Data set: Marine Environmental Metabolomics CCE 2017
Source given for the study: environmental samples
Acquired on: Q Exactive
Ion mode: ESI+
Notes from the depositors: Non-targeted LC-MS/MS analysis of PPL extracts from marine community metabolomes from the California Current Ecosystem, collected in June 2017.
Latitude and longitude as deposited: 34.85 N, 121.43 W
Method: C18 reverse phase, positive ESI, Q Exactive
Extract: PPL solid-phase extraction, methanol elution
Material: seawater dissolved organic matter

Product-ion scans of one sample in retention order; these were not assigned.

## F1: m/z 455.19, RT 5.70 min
447.3471   100%, 405.1634   63%, 377.1643   67%, 377.1174   61%, 359.1502   81%, 345.1344   66%, 341.1394   60%, 331.1174   65%, 317.1388   60%, 303.1221   59%, 271.1312   57%, 271.0967   75%, 229.1221   57%, 127.0391   63%

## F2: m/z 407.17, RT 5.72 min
407.1709   100%, 389.1605   30%, 375.1496   20%, 371.1482   17%, 361.1659   16%, 343.1555   26%, 329.1395   22%, 311.1278   16%, 301.1443   17%, 297.1126   15%, 283.1334   21%, 269.1171   17%, 255.1381   16%, 241.1225   19%

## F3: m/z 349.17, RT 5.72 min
349.1683   100%, 331.1550   57%, 313.1433   30%, 313.0808   50%, 303.1591   41%, 303.1229   38%, 289.1084   33%, 285.1487   46%, 271.1341   31%, 257.1158   29%, 243.1380   36%, 229.1227   36%, 215.1073   32%, 157.1014   31%

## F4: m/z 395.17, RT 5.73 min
395.1716   100%, 377.1609   61%, 363.1503   47%, 359.1499   41%, 349.1656   35%, 331.1540   51%, 317.1387   51%, 313.1431   31%, 299.1276   46%, 289.1434   33%, 285.1482   33%, 271.1332   45%, 257.1172   44%, 229.1225   36%

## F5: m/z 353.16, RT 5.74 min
353.1595   100%, 335.1495   66%, 317.1384   49%, 307.1542   41%, 289.1435   63%, 275.1282   56%, 271.1331   39%, 257.1173   44%, 247.1330   37%, 229.1224   56%, 215.1071   49%, 201.0910   39%, 187.1118   40%, 173.0963   38%

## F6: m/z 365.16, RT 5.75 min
365.1602   100%, 347.1500   60%, 333.1402   30%, 329.1385   38%, 319.1544   40%, 305.1414   29%, 301.1438   50%, 287.1283   41%, 259.1330   36%, 245.1171   29%, 241.1228   30%, 227.1072   29%, 199.1118   28%, 152.0706   30%

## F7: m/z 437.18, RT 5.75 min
419.1762   100%, 405.1621   83%, 401.1609   70%, 391.1799   65%, 387.1477   66%, 373.1698   77%, 359.1508   86%, 345.1343   57%, 341.1392   82%, 313.1432   82%, 299.1278   85%, 281.1172   70%, 267.1384   78%, 239.1072   57%

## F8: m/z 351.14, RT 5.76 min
351.1434   100%, 333.1701   38%, 333.1335   34%, 319.1219   27%, 305.1382   33%, 287.1277   34%, 273.1123   31%, 259.1328   31%, 245.1171   32%, 241.1221   23%, 231.1012   25%, 227.1070   29%, 217.1219   23%, 199.1118   24%

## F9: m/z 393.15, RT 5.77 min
393.1542   100%, 375.1833   15%, 375.1450   27%, 361.1298   17%, 357.1338   14%, 347.1498   15%, 329.1390   22%, 315.1226   23%, 301.1439   15%, 287.1281   21%, 283.1329   15%, 269.1173   19%, 241.1228   14%, 227.1071   16%

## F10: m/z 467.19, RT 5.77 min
449.1865   100%, 447.3491   95%, 435.1796   64%, 431.1675   69%, 403.1831   76%, 389.1670   75%, 375.1459   74%, 371.1528   71%, 343.1536   74%, 343.1207   71%, 325.1445   72%, 311.1280   77%, 269.1164   68%, 227.1074   68%

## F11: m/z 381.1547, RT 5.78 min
381.1538   100%, 363.1444   41%, 349.1294   24%, 345.1339   25%, 335.1492   29%, 321.1346   23%, 317.1388   31%, 303.1227   39%, 285.1120   30%, 275.1281   29%, 257.1170   35%, 243.1016   29%, 229.1227   23%, 215.1070   32%

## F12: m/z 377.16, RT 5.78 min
377.1613   100%, 359.1505   38%, 345.1417   18%, 341.1391   19%, 331.1547   27%, 313.1432   28%, 299.1279   27%, 285.1486   21%, 271.1331   24%, 267.1383   16%, 257.1173   24%, 253.1224   15%, 225.1277   16%, 211.1121   18%

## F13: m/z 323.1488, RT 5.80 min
323.1501   100%, 305.1747   28%, 305.1380   58%, 287.1275   30%, 277.1435   43%, 259.1333   39%, 245.1171   42%, 231.1379   34%, 217.1226   46%, 203.1066   35%, 199.1117   27%, 189.0910   28%, 175.1120   26%, 157.1015   31%

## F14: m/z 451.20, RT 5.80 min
451.2057   56%, 447.3481   58%, 433.1492   64%, 419.1289   62%, 405.1477   42%, 373.1709   44%, 373.1252   54%, 355.1566   49%, 345.1345   46%, 327.1233   56%, 313.1436   44%, 299.1277   46%, 295.1329   45%, 237.1101   100%

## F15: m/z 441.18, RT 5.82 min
441.1768   93%, 377.1622   61%, 363.1469   70%, 345.1338   95%, 331.1178   56%, 317.1385   60%, 299.1276   75%, 285.1118   77%, 271.1320   58%, 257.1168   75%, 238.1802   100%, 215.1066   55%, 113.0234   54%, 103.0389   93%

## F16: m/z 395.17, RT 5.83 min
395.1709   100%, 377.1611   55%, 363.1485   34%, 359.1495   40%, 349.1655   30%, 345.1344   31%, 331.1547   43%, 317.1387   48%, 299.1279   43%, 289.1433   30%, 285.1482   30%, 271.1333   40%, 257.1172   37%, 229.1226   35%

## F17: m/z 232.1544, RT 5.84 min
215.1281   28%, 197.1172   6%, 157.0861   25%, 155.1068   50%, 129.0911   100%, 113.0962   8%, 101.0962   16%, 97.0649   15%, 95.0856   5%

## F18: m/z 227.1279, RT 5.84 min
227.1279   4%, 209.1173   16%, 195.1018   7%, 171.0654   27%, 167.1068   20%, 163.1119   100%, 163.0756   7%, 149.0963   15%, 135.0806   5%, 125.0962   4%, 107.0856   5%

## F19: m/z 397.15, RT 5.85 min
397.1441   100%, 379.1322   33%, 347.1133   34%, 333.1329   34%, 319.1541   34%, 319.1181   52%, 301.1429   40%, 301.1069   33%, 287.1276   42%, 273.1123   39%, 259.0964   41%, 245.1172   31%, 231.1017   33%, 213.0921   30%

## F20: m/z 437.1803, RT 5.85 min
419.1742   89%, 405.1613   76%, 401.1582   56%, 391.1801   53%, 387.1460   74%, 373.1661   69%, 359.1504   100%, 355.1545   63%, 341.1393   76%, 313.1431   87%, 299.1277   64%, 295.1324   57%, 253.1232   54%, 239.1073   56%

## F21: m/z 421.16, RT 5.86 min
403.1465   45%, 389.1193   4%, 385.1355   24%, 371.1172   7%, 357.1328   6%, 343.1285   100%, 329.1389   5%, 327.1328   8%, 325.1170   38%, 315.1229   5%, 311.0999   12%, 269.0916   13%, 257.0917   6%, 251.0816   11%

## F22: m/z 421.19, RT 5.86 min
421.1909   18%, 403.1453   46%, 389.1200   6%, 385.1343   23%, 371.1129   7%, 357.1318   7%, 343.1283   100%, 327.1319   8%, 325.1170   40%, 311.0991   11%, 297.1492   6%, 269.0911   13%, 251.0816   10%, 241.1226   6%

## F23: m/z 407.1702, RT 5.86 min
407.1705   100%, 389.1606   45%, 375.1488   23%, 371.1492   22%, 361.1652   25%, 343.1553   26%, 329.1392   30%, 301.1429   19%, 297.1479   19%, 283.1326   28%, 269.1178   21%, 255.1380   20%, 241.1226   23%, 227.1074   18%

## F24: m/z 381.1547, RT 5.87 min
381.1535   100%, 363.1447   23%, 349.1292   17%, 345.1707   14%, 331.1184   14%, 317.1395   17%, 303.1229   22%, 285.1125   17%, 275.1281   15%, 271.1331   14%, 257.1172   19%, 229.1222   18%, 215.1072   16%, 173.0962   14%

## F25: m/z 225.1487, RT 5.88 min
225.1486   26%, 207.1382   96%, 167.1068   7%, 151.0755   12%, 149.0962   6%, 139.1118   5%, 125.0962   6%, 123.1169   60%, 121.1012   8%, 107.0855   8%, 85.0285   100%, 81.0700   4%

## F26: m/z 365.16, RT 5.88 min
365.1609   100%, 347.1498   57%, 329.1386   30%, 319.1540   35%, 305.1394   26%, 301.1434   40%, 287.1278   46%, 273.1470   28%, 269.1172   29%, 259.1325   35%, 255.1379   28%, 241.1224   32%, 227.1066   31%, 199.1123   29%

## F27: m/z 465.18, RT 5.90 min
465.1740   100%, 447.3453   14%, 447.1585   17%, 433.1470   12%, 401.1553   12%, 387.1437   15%, 369.1334   13%, 359.1490   13%, 355.1557   14%, 341.1400   14%, 327.1234   12%, 295.1332   12%, 281.1176   13%, 107.0854   13%

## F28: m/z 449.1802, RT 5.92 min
447.3489   76%, 431.1718   91%, 417.1607   100%, 413.1551   59%, 403.1784   56%, 399.1431   55%, 385.1660   64%, 371.1515   74%, 353.1391   56%, 339.1595   57%, 339.1297   49%, 325.1443   73%, 311.1283   55%, 283.1329   68%

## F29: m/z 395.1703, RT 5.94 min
395.1714   100%, 377.1595   63%, 363.1507   45%, 359.1493   37%, 345.1348   37%, 331.1547   46%, 317.1391   50%, 299.1282   39%, 289.1436   33%, 271.1332   46%, 257.1175   39%, 253.1232   33%, 243.1016   34%, 229.1223   35%

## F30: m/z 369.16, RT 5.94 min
351.1447   91%, 337.1320   64%, 319.1178   73%, 309.1418   90%, 305.1384   59%, 291.1228   96%, 273.1123   87%, 245.1175   100%, 231.1018   97%, 217.1225   65%, 203.1072   58%, 189.0915   56%, 187.1119   56%, 185.0964   57%

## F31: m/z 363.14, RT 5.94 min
363.1438   100%, 345.1718   30%, 345.1349   28%, 331.1212   22%, 327.1600   21%, 317.1390   23%, 303.1238   18%, 299.1642   24%, 285.1487   19%, 285.1131   23%, 271.1337   21%, 257.1165   18%, 243.1375   18%, 229.1222   18%

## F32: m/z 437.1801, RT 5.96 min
419.1733   100%, 405.1638   77%, 387.1464   60%, 373.1696   63%, 359.1506   78%, 341.1393   88%, 327.1234   62%, 313.1434   76%, 299.1277   67%, 285.1122   59%, 267.1381   57%, 257.1171   59%, 253.1225   77%, 215.1067   56%

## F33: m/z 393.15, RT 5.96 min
393.1539   100%, 375.1828   20%, 375.1445   28%, 361.1300   15%, 347.1497   16%, 333.1349   15%, 329.1391   19%, 315.1234   22%, 301.1440   14%, 287.1284   19%, 269.1182   16%, 255.1016   14%, 241.1227   17%, 227.1072   16%

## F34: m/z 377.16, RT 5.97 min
377.1602   100%, 359.1500   31%, 345.1388   16%, 331.1547   26%, 317.1395   17%, 313.1436   27%, 299.1281   22%, 285.1484   21%, 281.1173   16%, 271.1330   21%, 257.1173   15%, 253.1228   19%, 225.1285   16%, 211.1123   18%

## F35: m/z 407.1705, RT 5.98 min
407.1706   100%, 389.1598   43%, 375.1471   20%, 371.1456   19%, 361.1655   20%, 343.1550   28%, 329.1392   24%, 315.1594   23%, 311.1279   25%, 301.1436   22%, 297.1483   19%, 283.1332   22%, 255.1382   22%, 241.1225   23%

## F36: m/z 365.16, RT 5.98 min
365.1607   100%, 347.1502   59%, 333.1399   32%, 329.1385   31%, 319.1549   32%, 305.1394   31%, 301.1440   42%, 287.1283   46%, 269.1175   30%, 259.1323   35%, 241.1228   34%, 227.1072   32%, 213.1276   28%, 199.1118   33%

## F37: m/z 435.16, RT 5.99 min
435.1636   100%, 417.1478   13%, 403.1401   13%, 389.1579   10%, 371.1477   12%, 357.1336   11%, 339.1577   9%, 329.1392   10%, 325.1432   9%, 311.1276   13%, 297.1151   9%, 283.1334   9%, 269.1173   10%, 95.0492   10%

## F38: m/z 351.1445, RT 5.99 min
351.1435   100%, 333.1709   27%, 333.1336   32%, 305.1381   27%, 291.1233   26%, 287.1644   22%, 287.1284   29%, 273.1129   32%, 245.1170   28%, 231.1011   23%, 227.1069   26%, 199.1118   21%, 185.0964   22%, 157.1015   21%

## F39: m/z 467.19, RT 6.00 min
449.1901   73%, 447.3475   100%, 435.1751   69%, 431.1718   85%, 403.1793   60%, 389.1652   76%, 385.1647   63%, 371.1504   89%, 329.1393   63%, 325.1436   78%, 311.1275   77%, 285.1125   61%, 283.1348   69%, 109.0652   63%

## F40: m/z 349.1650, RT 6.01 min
349.1657   100%, 331.1541   54%, 313.1430   28%, 303.1591   44%, 289.1448   24%, 289.1092   24%, 285.1485   49%, 271.1331   43%, 257.1544   25%, 243.1383   37%, 229.1223   27%, 225.1277   25%, 215.1074   26%, 171.1172   26%

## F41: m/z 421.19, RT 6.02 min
421.1900   100%, 403.1823   68%, 403.1373   49%, 389.1722   32%, 389.1197   37%, 385.1653   35%, 375.1381   33%, 371.1526   31%, 357.1704   47%, 343.1579   43%, 343.1192   32%, 325.1439   42%, 283.1323   39%, 241.1229   37%

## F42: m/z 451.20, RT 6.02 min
451.2061   100%, 447.3480   87%, 433.1995   63%, 433.1479   66%, 419.1272   78%, 387.1882   61%, 373.1260   69%, 355.1558   80%, 341.1405   81%, 327.1233   79%, 299.1283   68%, 295.1333   63%, 285.1124   66%, 211.1113   62%

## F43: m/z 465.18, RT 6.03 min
465.1732   100%, 447.3498   12%, 447.1592   16%, 433.1476   11%, 415.1342   9%, 405.1548   11%, 387.1417   11%, 369.1737   8%, 369.1306   9%, 341.1398   12%, 323.1284   8%, 295.1326   9%, 281.1180   8%, 109.0648   9%

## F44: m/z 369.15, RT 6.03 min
369.1473   84%, 351.1453   64%, 337.1300   47%, 333.1335   48%, 319.1183   52%, 305.1389   69%, 291.1226   100%, 273.1125   70%, 259.1327   50%, 259.0967   57%, 245.1177   69%, 231.1019   89%, 203.1071   63%, 189.0914   54%

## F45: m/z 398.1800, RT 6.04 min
349.1275   70%, 321.1339   99%, 303.1227   100%, 289.1071   64%, 275.1279   74%, 261.1126   86%, 257.1176   66%, 243.1022   81%, 229.1227   71%, 219.1014   60%, 215.1075   76%, 201.0918   65%, 173.0964   61%, 159.0808   59%

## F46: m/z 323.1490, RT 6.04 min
323.1486   100%, 305.1747   13%, 305.1385   26%, 287.1280   15%, 277.1438   20%, 263.1289   14%, 259.1328   23%, 245.1175   22%, 231.1378   16%, 231.1014   13%, 217.1227   22%, 203.1067   17%, 171.1172   12%, 157.1012   13%

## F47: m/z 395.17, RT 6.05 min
395.1709   100%, 377.1611   51%, 363.1481   38%, 359.1493   34%, 349.1656   31%, 331.1544   52%, 317.1387   50%, 313.1434   31%, 299.1277   40%, 285.1120   29%, 271.1331   46%, 257.1176   35%, 229.1223   34%, 215.1069   32%

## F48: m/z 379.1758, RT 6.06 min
361.1654   100%, 347.1114   53%, 343.1548   75%, 333.1705   60%, 315.1588   82%, 301.1431   69%, 301.1068   56%, 287.1280   61%, 283.1328   50%, 259.1330   55%, 255.1385   71%, 241.1224   58%, 227.1072   63%, 213.1275   52%

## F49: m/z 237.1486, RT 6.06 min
237.1488   100%, 219.1383   9%, 181.0862   16%, 177.1275   9%, 177.0914   4%, 163.0756   9%, 159.1171   26%, 139.0755   3%, 137.0600   5%, 135.0806   5%, 131.0857   5%, 121.0649   5%, 109.0650   4%, 99.0442   4%

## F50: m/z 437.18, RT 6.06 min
419.1706   100%, 405.1644   63%, 387.1466   55%, 373.1654   66%, 359.1521   60%, 341.1388   94%, 327.1232   56%, 313.1440   73%, 299.1276   67%, 295.1329   55%, 285.1122   57%, 281.1171   57%, 267.1378   62%, 253.1229   68%

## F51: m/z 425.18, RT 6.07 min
407.1742   68%, 389.1598   67%, 375.1479   55%, 361.1678   70%, 347.1502   88%, 333.1339   61%, 329.1386   100%, 315.1225   70%, 301.1436   86%, 287.1277   73%, 273.1130   69%, 269.1177   79%, 241.1233   65%, 227.1075   74%

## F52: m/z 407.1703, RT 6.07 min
407.1703   100%, 389.1587   27%, 375.1521   25%, 371.1460   20%, 361.1667   17%, 347.1520   16%, 343.1550   23%, 329.1390   24%, 315.1593   15%, 311.1276   17%, 301.1439   21%, 283.1332   25%, 269.1172   19%, 255.1384   18%

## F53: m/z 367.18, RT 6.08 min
367.1754   93%, 349.1655   69%, 349.1280   48%, 331.1543   48%, 303.1590   100%, 289.1434   59%, 271.1331   63%, 261.1127   50%, 243.1382   63%, 243.1017   47%, 229.1223   57%, 229.0866   47%, 215.1071   48%, 173.0965   49%

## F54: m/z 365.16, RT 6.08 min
365.1624   100%, 347.1868   21%, 347.1500   42%, 333.1384   27%, 329.1385   25%, 319.1545   30%, 305.1395   23%, 301.1441   32%, 287.1280   33%, 259.1319   24%, 245.1166   24%, 241.1222   27%, 227.1070   25%, 213.1279   22%

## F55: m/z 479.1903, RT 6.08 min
479.1958   100%, 461.1822   24%, 447.3483   22%, 447.1749   25%, 401.1629   19%, 383.1497   18%, 355.1550   15%, 295.1330   14%, 281.1171   13%, 144.0659   23%, 109.0651   14%, 107.0858   31%, 95.0493   14%, 79.0545   20%

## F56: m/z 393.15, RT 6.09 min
393.1539   100%, 375.1828   16%, 375.1439   20%, 361.1301   20%, 347.1500   17%, 329.1402   15%, 315.1595   14%, 315.1226   20%, 301.1443   14%, 287.1283   17%, 269.1181   14%, 269.0911   15%, 255.1382   15%, 227.1070   14%

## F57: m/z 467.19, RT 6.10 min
449.1862   89%, 447.3467   74%, 435.1750   64%, 431.1653   71%, 403.1807   62%, 389.1620   78%, 371.1491   100%, 329.1391   73%, 325.1435   69%, 311.1278   82%, 297.1118   65%, 283.1331   74%, 255.1027   62%, 109.0651   68%

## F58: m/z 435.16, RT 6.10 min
435.1636   100%, 417.2050   8%, 417.1472   14%, 403.1365   11%, 399.1855   8%, 389.1584   10%, 371.1501   9%, 357.1341   10%, 339.1602   8%, 329.1385   9%, 311.1277   11%, 283.1324   11%, 269.1195   8%, 241.1225   9%

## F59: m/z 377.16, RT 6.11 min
377.1591   100%, 359.1495   33%, 341.1744   16%, 331.1544   21%, 317.1399   23%, 313.1430   29%, 299.1279   22%, 271.1335   19%, 267.1379   17%, 239.1076   16%, 225.1280   16%, 211.1123   20%, 167.1434   16%, 129.0549   24%

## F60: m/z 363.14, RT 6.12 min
363.1434   100%, 345.1712   26%, 345.1335   26%, 327.1600   17%, 317.1755   19%, 317.1394   18%, 303.1596   25%, 303.1239   19%, 299.1645   23%, 299.1288   17%, 257.1535   17%, 257.1165   20%, 229.1221   17%, 171.1173   16%
